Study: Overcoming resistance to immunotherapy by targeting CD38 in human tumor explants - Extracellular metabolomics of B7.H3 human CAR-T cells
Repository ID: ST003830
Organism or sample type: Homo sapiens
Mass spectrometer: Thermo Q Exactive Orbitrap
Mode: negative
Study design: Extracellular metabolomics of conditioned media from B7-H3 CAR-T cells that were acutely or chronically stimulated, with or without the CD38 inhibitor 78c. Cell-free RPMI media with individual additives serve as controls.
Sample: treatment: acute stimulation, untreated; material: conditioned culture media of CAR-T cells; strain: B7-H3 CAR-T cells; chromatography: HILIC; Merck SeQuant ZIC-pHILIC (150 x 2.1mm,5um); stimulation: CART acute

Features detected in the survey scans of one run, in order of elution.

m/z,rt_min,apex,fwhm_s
210.931,11.80,4.7e5,15
173.957,11.82,2.8e5,29
233.030,11.83,4.5e5,18
390.981,11.85,1.9e6,9
312.007,11.85,1.5e6,9
237.124,11.85,1.2e6,90
187.024,11.85,8.3e5,15
154.947,11.85,7.5e5,57
232.924,11.85,6.4e5,28
389.985,11.85,5.4e5,11
244.952,11.85,4.6e5,8
236.023,11.85,3.6e5,8
322.929,11.85,2.9e5,7
269.014,11.85,2.2e5,10
88.988,11.87,2.3e6,4
166.975,11.87,1.8e6,10
263.040,11.87,3.4e5,35
204.015,11.89,3.4e5,12
174.004,11.89,2.2e5,14
317.146,11.91,2.1e5,13
130.087,11.95,1.1e6,6
262.953,11.95,6.8e5,12
308.072,11.95,4.6e5,11
340.930,11.95,4.2e5,13
617.153,11.97,1.5e6,12
228.921,11.97,3.2e5,11
271.938,11.99,3.1e5,13
192.961,11.99,3.0e5,10
424.919,11.99,2.3e5,6
270.938,12.01,2.6e6,12
200.965,12.01,2.4e6,8
220.939,12.01,2.0e6,7
366.927,12.01,1.7e6,12
209.976,12.01,1.7e6,12
110.970,12.01,1.4e6,8
289.948,12.01,1.1e6,12
198.954,12.01,8.9e5,51
290.946,12.01,8.7e5,10
143.035,12.01,8.4e5,5
269.942,12.01,7.3e5,12
132.995,12.01,6.6e5,10
148.954,12.01,5.9e5,7
348.916,12.01,5.9e5,12
365.930,12.01,5.3e5,10
312.942,12.01,4.8e5,7
211.971,12.01,3.9e5,11
128.968,12.01,3.8e5,7
186.965,12.01,3.4e5,10
298.916,12.01,3.1e5,8
117.036,12.01,2.6e5,33
138.987,12.03,4.3e5,12
314.945,12.03,3.1e5,11
392.923,12.03,2.6e5,10
96.960,12.05,2.6e6,4
208.937,12.07,6.0e5,5
217.035,12.09,1.9e6,17
218.944,12.09,4.2e5,6
236.105,12.09,3.1e5,74
194.940,12.09,2.7e5,12
272.918,12.11,2.3e5,5
336.858,12.13,2.0e6,17
252.914,12.13,1.8e6,11
456.807,12.13,6.8e5,17
338.854,12.13,3.2e5,17
254.911,12.13,2.4e5,6
293.051,12.15,2.1e6,15
293.175,12.15,2.0e6,207
391.018,12.15,1.5e6,12
333.027,12.15,4.1e5,11
302.966,12.15,3.0e5,9
253.914,12.15,2.4e5,9
268.997,12.17,9.0e5,12
236.883,12.17,8.0e5,8
314.876,12.17,7.3e5,13
350.041,12.17,6.9e5,11
204.998,12.17,5.8e5,12
176.933,12.17,3.5e5,9
134.916,12.17,3.4e5,17
275.040,12.17,3.3e5,12
189.040,12.17,2.2e5,13
195.926,12.19,1.1e6,11
97.959,12.19,9.3e5,11
191.010,12.19,7.2e5,6
254.894,12.19,6.1e5,8
272.040,12.19,4.2e5,11
136.940,12.19,3.7e5,11
175.937,12.19,2.3e5,12
79.957,12.19,2.1e5,11
176.917,12.21,1.1e6,11
143.035,12.21,8.8e5,126
218.905,12.21,8.6e5,13
292.894,12.21,6.5e5,11
294.179,12.21,5.2e5,80
280.890,12.21,2.8e5,11
434.825,12.21,2.7e5,14
217.908,12.21,2.3e5,9
138.970,12.23,1.4e6,11
130.087,12.23,1.3e6,24
314.863,12.23,1.2e6,11
232.883,12.23,8.8e5,13
